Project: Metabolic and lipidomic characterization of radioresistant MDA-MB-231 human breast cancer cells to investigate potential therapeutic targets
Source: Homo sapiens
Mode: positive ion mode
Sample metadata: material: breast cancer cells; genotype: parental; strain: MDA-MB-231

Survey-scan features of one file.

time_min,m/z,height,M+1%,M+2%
1.65,811.5,1.9e4,-,-
1.65,564.2,1.9e4,-,-
1.65,585.4,1.8e4,-,-
1.65,809.8,1.8e4,75,-
1.65,1058.0,1.7e4,-,-
1.65,624.0,1.7e4,-,-
1.65,797.7,1.7e4,-,-
1.65,986.2,1.7e4,-,-
1.65,684.0,1.6e4,-,-
1.65,813.7,1.6e4,-,-
1.65,1034.8,1.6e4,-,-
1.65,785.0,3.2e4,-,-
1.65,592.9,2.9e4,-,-
1.65,563.4,2.6e4,-,-
1.65,799.7,2.5e4,-,-
1.65,625.1,2.3e4,-,-
1.65,627.2,2.1e4,-,-
1.65,630.8,2.1e4,-,-
1.65,831.5,2.0e4,-,-
1.65,1036.3,2.0e4,87,-
1.65,796.4,1.8e4,-,-
1.65,782.1,1.8e4,-,-
1.65,615.9,1.7e4,-,-
1.65,790.9,1.6e4,-,-
1.65,836.8,1.6e4,63,-
1.65,684.1,1.6e4,-,-
1.66,784.6,3.4e4,-,-
1.66,785.6,2.9e4,-,-
1.66,824.8,2.8e4,-,-
1.66,532.1,2.5e4,-,-
1.66,585.2,2.4e4,58,-
1.66,794.2,2.4e4,-,-
1.66,823.3,2.4e4,-,-
1.66,832.9,2.2e4,-,-
1.66,704.5,2.1e4,-,-
1.66,1036.9,1.9e4,90,-
1.66,707.4,1.7e4,-,-
1.66,747.9,1.7e4,-,-
1.66,641.9,1.6e4,-,-
1.66,639.1,1.6e4,-,-
1.66,608.4,2.9e4,-,-
1.66,1014.7,2.6e4,-,-
1.66,595.6,2.3e4,-,-
1.66,825.3,2.2e4,-,-
1.66,615.1,2.2e4,-,-
1.66,806.5,2.1e4,-,-
1.66,775.1,2.0e4,-,-
1.66,721.6,2.0e4,-,-
1.66,774.3,1.9e4,-,-
1.66,671.2,1.8e4,-,-
1.66,596.7,1.6e4,-,-
1.66,608.9,3.4e4,-,-
1.66,578.6,3.3e4,-,-
1.66,1014.3,3.2e4,-,-
1.66,798.8,3.1e4,-,-
1.66,820.5,3.0e4,-,-
1.66,1008.9,2.6e4,-,-
1.66,718.5,2.4e4,-,-
1.66,617.0,2.3e4,-,-
1.66,815.4,2.2e4,-,-
1.66,797.5,2.2e4,-,-
1.66,593.8,2.1e4,-,-
1.66,768.5,2.1e4,-,-
1.66,797.8,1.8e4,-,-
1.66,747.5,1.8e4,-,-
1.66,842.7,1.8e4,-,-
1.66,984.8,1.7e4,-,-
1.66,598.8,1.7e4,-,-
1.66,688.1,1.7e4,-,-
1.66,1082.1,1.6e4,-,-
1.66,680.2,1.9e4,-,-
1.66,624.3,1.8e4,-,-
1.66,522.4,1.8e4,-,-
1.66,582.7,1.6e4,-,-
1.66,943.6,1.6e4,-,-
1.67,944.4,2.1e4,-,-
1.68,508.0,2.1e4,-,-
1.68,686.1,1.6e4,-,-
1.69,706.5,2.8e4,-,-
1.69,624.7,2.5e4,-,-
1.69,775.7,1.7e4,-,-
1.69,563.1,3.1e4,-,-
1.69,785.1,3.1e4,-,-
1.69,610.3,2.9e4,-,-
1.69,594.4,2.8e4,-,-
1.69,626.8,2.7e4,-,-
1.69,614.8,2.3e4,-,-
1.69,612.9,2.3e4,58,-
1.69,895.8,2.3e4,65,-
1.69,598.8,2.2e4,-,-
1.69,780.5,2.2e4,-,-
1.69,607.3,2.1e4,-,-
1.69,1041.8,2.0e4,-,-
1.69,806.3,2.0e4,-,-
1.69,835.6,2.0e4,-,-
1.69,625.3,1.9e4,-,-
1.69,676.1,1.8e4,-,-
1.69,770.5,1.8e4,-,-
1.69,639.0,1.8e4,-,-
1.69,1044.0,1.8e4,-,-
1.69,677.0,1.8e4,-,-
1.69,585.9,1.7e4,-,-
1.69,1070.2,1.7e4,-,-
1.69,692.2,1.6e4,-,-
1.69,959.6,1.6e4,-,-
1.69,785.7,3.4e4,-,-
1.69,817.5,2.8e4,-,-
1.69,592.9,2.8e4,-,-
1.69,832.2,2.5e4,78,-
1.69,734.0,2.3e4,-,-
1.69,828.1,2.2e4,-,-
1.69,750.4,2.1e4,-,-
1.69,719.5,2.0e4,-,-
1.69,814.4,2.0e4,-,-
1.69,836.2,2.0e4,-,-
1.69,1008.3,1.8e4,-,-
1.69,1027.4,1.7e4,-,-
1.69,812.3,1.6e4,-,-
1.69,1168.7,1.6e4,80,-
1.69,504.5,1.6e4,-,-
1.69,830.3,1.6e4,-,-
1.70,578.6,3.4e4,53,-
1.70,610.5,3.2e4,-,-
1.70,730.4,2.5e4,53,-
1.70,1086.7,2.4e4,-,-
1.70,799.0,2.3e4,-,-
1.70,718.2,2.1e4,-,-
1.70,676.1,1.8e4,-,-
1.70,628.8,1.8e4,-,-
1.70,733.5,3.1e4,-,-
1.70,762.1,3.0e4,48,-
1.70,1014.3,2.7e4,51,-
1.70,584.9,2.5e4,-,-
1.70,790.9,2.4e4,59,-
1.70,775.3,2.4e4,-,-
1.70,578.1,2.3e4,-,-
1.70,1035.9,2.1e4,73,-
1.70,776.6,2.1e4,-,-
1.70,840.7,2.0e4,-,-
1.70,798.3,1.9e4,-,-
1.70,591.0,1.9e4,-,-
1.70,532.3,1.9e4,-,-
1.70,480.6,1.9e4,-,-
1.70,671.1,1.8e4,-,-
1.70,614.3,1.7e4,-,-
1.70,770.5,1.6e4,-,-
1.70,562.6,1.6e4,-,-
1.70,623.5,1.6e4,-,-
1.70,805.3,3.3e4,-,-
1.70,814.8,2.6e4,-,-
1.70,759.3,2.5e4,-,-
1.70,796.6,2.5e4,-,-
1.70,626.4,2.3e4,-,-
1.70,791.2,2.2e4,74,-
1.70,984.8,2.2e4,65,-
1.70,1168.3,2.0e4,-,-
1.70,795.7,2.0e4,-,-
1.70,768.4,1.9e4,-,-
1.70,628.0,1.8e4,-,-
1.70,1056.9,1.8e4,80,-
1.70,703.6,1.8e4,-,-
1.70,1041.6,1.7e4,-,-
1.70,1035.2,1.7e4,-,-
1.70,814.1,1.6e4,-,-
1.70,841.1,1.6e4,-,-
1.70,706.8,1.6e4,-,-
1.70,817.2,3.5e4,-,-
1.70,782.5,3.5e4,70,-
1.70,746.6,3.0e4,56,-
1.70,608.7,3.0e4,-,-
1.70,799.1,2.0e4,-,-
1.70,564.3,2.0e4,-,-
1.70,896.4,1.9e4,70,-
1.70,616.8,1.9e4,-,-
1.70,808.2,1.8e4,-,-
1.70,640.8,1.7e4,-,-
1.70,685.1,1.7e4,-,-
1.70,1071.3,1.7e4,-,-
1.70,622.3,1.6e4,-,-
1.70,748.7,1.6e4,-,-
1.70,764.1,1.6e4,-,-
1.71,820.9,2.8e4,-,-
1.71,748.5,2.7e4,-,-
1.71,798.6,2.7e4,-,-
1.71,595.6,2.6e4,-,-
1.71,822.5,2.5e4,-,-
1.71,813.5,2.1e4,-,-
1.71,792.7,2.0e4,-,-
1.71,1008.6,2.0e4,-,-
1.71,623.2,2.0e4,-,-
1.71,1036.4,2.0e4,-,-
1.71,811.3,1.9e4,-,-
1.71,896.7,1.9e4,64,-
1.71,680.5,1.8e4,-,-
1.71,835.9,1.7e4,-,-
1.71,522.5,1.6e4,-,-
1.71,813.8,1.6e4,-,-
1.71,816.7,3.4e4,-,-
1.71,817.8,3.1e4,-,-
1.71,985.1,2.7e4,72,-
1.71,821.5,2.5e4,-,-
1.71,985.4,2.5e4,68,-
1.71,795.3,2.5e4,-,-
1.71,815.5,2.4e4,77,-
1.71,814.9,2.4e4,-,-
1.71,577.7,2.4e4,-,-
1.71,642.2,2.2e4,61,-
1.71,806.6,2.0e4,-,-
1.71,537.1,1.9e4,51,-
1.71,1034.0,1.9e4,-,-
1.71,640.0,1.7e4,-,-
1.71,793.3,1.7e4,-,-
1.71,1058.1,1.7e4,-,-
1.71,624.1,1.6e4,-,-
1.71,1038.1,1.6e4,93,-
1.71,1097.3,1.6e4,-,-
1.71,780.8,1.6e4,-,-
1.71,629.2,1.6e4,-,-
1.71,733.6,3.4e4,-,-
1.71,834.0,3.1e4,79,-
1.71,759.6,2.9e4,-,-
1.71,808.5,2.8e4,-,-
1.71,532.1,2.3e4,47,-
1.71,791.5,2.3e4,-,-
1.71,986.0,2.2e4,-,-
1.71,774.7,2.1e4,-,-
1.71,816.0,2.0e4,-,-
1.71,794.4,1.9e4,-,-
1.71,849.6,1.8e4,-,-
1.71,797.6,1.8e4,-,-
1.71,657.1,1.7e4,-,-
1.71,684.0,1.6e4,-,-
1.71,772.5,1.6e4,-,-
1.71,580.0,1.6e4,-,-
1.71,591.6,1.6e4,-,-
1.71,1008.4,3.0e4,-,-
1.71,627.1,2.7e4,-,-
1.71,704.5,2.6e4,-,-
1.71,596.2,2.5e4,-,-
1.71,616.4,2.2e4,-,-
1.71,772.4,2.2e4,-,-
1.71,606.7,2.2e4,-,-
1.71,577.1,2.1e4,-,-
1.71,783.6,2.0e4,-,-
1.71,627.3,1.9e4,-,-
1.71,670.9,1.8e4,-,-
1.71,680.1,1.7e4,-,-
1.71,1026.8,1.7e4,-,-
1.71,1042.9,1.7e4,-,-
1.71,1055.5,1.7e4,-,-
1.71,744.5,1.6e4,-,-
1.71,523.0,1.6e4,-,-
1.72,809.2,2.6e4,-,-
1.72,734.2,2.5e4,-,-
1.72,508.6,2.4e4,48,-
1.72,747.4,2.3e4,-,-
1.72,832.3,2.3e4,-,-
1.72,1019.7,2.3e4,-,-
1.72,626.2,2.3e4,-,-
1.72,595.9,2.3e4,-,-
1.72,630.8,2.1e4,-,-
1.72,632.6,2.0e4,-,-
1.72,721.7,2.0e4,-,-
1.72,583.0,1.8e4,-,-
1.72,756.5,1.7e4,-,-
1.72,812.5,1.6e4,-,-
1.72,592.6,2.9e4,-,-
1.72,625.1,2.2e4,-,-
1.72,1035.5,2.3e4,-,-
1.72,626.0,2.0e4,-,-
1.72,591.1,1.9e4,-,-
1.72,1034.9,1.9e4,-,-
1.72,719.1,1.9e4,-,-
1.72,1071.1,1.6e4,-,-
1.72,663.1,1.6e4,-,-
1.73,720.5,3.4e4,54,-
1.73,593.9,3.1e4,-,-
1.73,810.6,2.6e4,71,-
1.73,612.6,2.4e4,-,-
1.73,808.7,2.4e4,73,-
1.73,895.2,2.3e4,-,-
1.73,706.8,1.8e4,-,-
1.73,834.3,1.7e4,-,-
1.73,480.6,1.7e4,-,-
1.73,564.8,1.6e4,-,-
1.73,611.3,3.4e4,-,-
1.73,720.7,2.5e4,-,-
1.73,1009.8,2.5e4,-,-
1.73,768.6,2.1e4,-,-
1.73,730.7,2.0e4,-,-
1.73,834.0,2.0e4,-,-
1.73,833.3,2.0e4,-,-
1.73,504.6,1.9e4,-,-
1.73,730.4,1.8e4,-,-
1.73,830.9,1.8e4,-,-
1.73,687.0,1.8e4,-,-
1.73,1041.1,1.7e4,98,-
1.73,616.4,1.6e4,-,-
1.73,1037.4,1.6e4,-,-
1.73,820.6,3.0e4,-,-
1.73,822.9,2.9e4,78,-
1.73,816.3,2.8e4,83,-
1.73,576.5,2.6e4,-,-
1.73,815.1,2.5e4,-,-
1.73,896.0,2.5e4,81,-
1.73,747.6,2.2e4,-,-
1.73,794.6,2.1e4,-,-
1.73,756.8,2.0e4,-,-
1.73,622.6,2.0e4,-,-
1.73,703.4,2.0e4,-,-
1.73,1072.3,1.9e4,64,-
1.73,985.5,1.9e4,-,-
1.73,592.2,1.8e4,-,-
1.73,735.6,1.7e4,-,-
1.73,1039.5,1.7e4,77,-
1.74,774.9,2.5e4,-,-
1.74,1034.3,2.2e4,-,-
1.74,1041.8,2.2e4,-,-
1.74,836.2,2.0e4,71,-
1.74,831.6,1.8e4,-,-
1.74,1046.2,1.7e4,-,-
1.74,641.3,1.7e4,-,-
1.74,943.9,1.6e4,57,-
1.74,782.6,2.9e4,64,-
1.74,895.5,2.4e4,-,-
1.74,1033.3,2.0e4,-,-
1.74,600.3,1.8e4,-,-
1.74,641.4,1.8e4,-,-
1.74,811.6,1.8e4,-,-
1.74,1036.6,1.6e4,-,-
1.74,505.5,1.6e4,-,-
1.74,579.2,3.3e4,-,-
1.74,577.0,3.1e4,-,-
1.74,613.1,2.7e4,-,-
1.74,576.2,2.6e4,-,-
1.74,832.7,2.3e4,-,-
1.74,607.8,2.3e4,-,-
1.74,606.8,2.2e4,-,-
1.74,831.9,2.1e4,-,-
1.74,812.5,2.1e4,61,-
1.74,834.7,2.0e4,-,-
1.74,810.2,2.0e4,-,-
1.74,731.9,1.9e4,-,-
1.74,796.2,1.7e4,-,-
1.74,632.8,1.7e4,-,-
1.74,647.2,1.6e4,-,-
1.74,1044.2,1.6e4,-,-
1.74,1028.3,1.6e4,-,-
1.74,655.1,1.6e4,-,-
1.74,610.7,3.5e4,-,-
1.74,610.1,3.2e4,-,-
1.74,789.4,3.2e4,-,-
1.74,615.1,3.1e4,-,-
1.74,823.2,2.7e4,-,-
1.74,593.2,2.5e4,-,-
1.74,617.3,2.5e4,54,-
1.74,825.0,2.5e4,67,-
1.74,824.4,2.5e4,-,-
1.74,599.1,2.5e4,-,-
1.74,825.6,2.4e4,83,-
1.74,823.6,2.4e4,-,-
1.74,816.9,2.4e4,-,-
1.74,824.6,2.4e4,-,-
1.74,631.1,2.3e4,-,-
1.74,639.0,2.3e4,-,-
1.74,633.0,2.2e4,-,-
1.74,796.9,2.1e4,-,-
1.74,616.9,2.1e4,57,-
1.74,821.1,2.0e4,-,-
1.74,822.5,2.0e4,-,-
1.74,631.1,1.9e4,-,-
1.74,1040.3,1.9e4,104,-
1.74,648.7,1.9e4,-,-
1.74,677.3,1.8e4,-,-
1.74,600.5,1.8e4,-,-
1.74,719.7,1.8e4,-,-
1.74,768.7,1.8e4,-,-
1.74,601.0,1.8e4,-,-
1.74,718.7,1.8e4,-,-
1.74,627.5,1.8e4,-,-
1.74,614.4,1.7e4,-,-
1.74,780.6,1.7e4,-,-
1.74,624.0,1.7e4,-,-
1.74,629.0,1.6e4,-,-
1.74,773.2,1.6e4,-,-
1.74,625.6,1.6e4,-,-
1.74,782.9,3.0e4,63,-
1.74,615.5,2.8e4,-,-
1.74,825.2,2.7e4,62,-
1.74,613.3,2.3e4,-,-
1.74,601.3,2.2e4,-,-
1.74,721.2,2.2e4,-,-
1.74,775.7,2.0e4,-,-
1.74,596.4,1.9e4,58,-
1.74,617.6,1.9e4,-,-
1.74,629.5,1.7e4,-,-
1.75,805.0,3.4e4,-,-
1.75,762.7,3.2e4,-,-
1.75,790.4,3.0e4,62,-
1.75,763.7,2.8e4,-,-
